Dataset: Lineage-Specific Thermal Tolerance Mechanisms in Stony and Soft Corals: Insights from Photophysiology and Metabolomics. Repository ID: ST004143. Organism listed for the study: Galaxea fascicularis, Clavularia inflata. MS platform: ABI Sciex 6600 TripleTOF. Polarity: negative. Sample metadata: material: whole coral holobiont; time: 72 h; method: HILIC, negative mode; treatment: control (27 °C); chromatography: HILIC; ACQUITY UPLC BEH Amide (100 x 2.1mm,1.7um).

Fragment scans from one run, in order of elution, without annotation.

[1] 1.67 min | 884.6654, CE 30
Peak|peak_mz|Abund
1|824.6703|100
2|722.5023|20
3|822.6416|18
4|810.5992|14
5|808.6307|14
6|807.5855|14
7|810.6586|13
8|884.6633|11
9|824.6110|11
10|764.5995|10

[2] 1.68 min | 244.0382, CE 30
Peak|peak_mz|Abund
1|61.9899|100
2|59.0148|26
3|63.9941|23
4|96.9590|19

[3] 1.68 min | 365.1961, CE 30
Peak|peak_mz|Abund
1|347.2587|100
2|259.2196|4
3|177.1266|3
4|155.0690|3
5|69.0356|3
6|137.0625|3
7|119.0539|3
8|149.0942|3
9|165.0901|2
10|177.0911|2

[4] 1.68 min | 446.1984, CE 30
Peak|peak_mz|Abund
1|61.9894|100
2|284.2753|20
3|284.2534|16
4|137.0627|8
5|98.0246|5
6|266.1530|4
7|99.0812|2

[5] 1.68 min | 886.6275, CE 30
Peak|peak_mz|Abund
1|782.6407|100
2|826.6635|44
3|782.5949|43
4|103.0034|41
5|886.6337|23
6|782.6172|14
7|61.9897|10
8|75.0073|7

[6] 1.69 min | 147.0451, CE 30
Peak|peak_mz|Abund
1|61.9892|100

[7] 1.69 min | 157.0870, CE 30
Peak|peak_mz|Abund
1|59.0148|100
2|69.0026|25
3|138.9709|18
4|87.0107|16
5|96.9604|7
6|43.0183|7
7|79.9569|7
8|41.0111|5
9|41.0026|2

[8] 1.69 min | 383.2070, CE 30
Peak|peak_mz|Abund
1|347.2574|100
2|365.2670|7
3|99.0811|4
4|137.0592|2
5|141.0868|2

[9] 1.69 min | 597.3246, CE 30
Peak|peak_mz|Abund
1|301.2171|100
2|253.0943|13
3|257.2250|4

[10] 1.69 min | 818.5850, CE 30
Peak|peak_mz|Abund
1|818.5893|100
2|782.6165|45
3|784.5567|13
4|744.5619|5
5|782.6531|3
6|61.9911|2
7|620.5640|2
8|786.5479|2
9|744.5255|2
10|782.5751|1

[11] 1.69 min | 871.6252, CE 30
Peak|peak_mz|Abund
1|811.6539|100
2|871.6241|17
3|61.9878|11
4|810.6304|5
5|818.5833|3
6|333.2055|2
7|797.5923|2
8|708.5118|2

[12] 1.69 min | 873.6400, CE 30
Peak|peak_mz|Abund
1|873.6379|100
2|61.9883|60
3|813.6918|13
4|810.6564|7
5|335.2215|5
6|813.6351|5
7|823.6042|4
8|363.1752|2
9|811.6296|2
10|811.6548|2
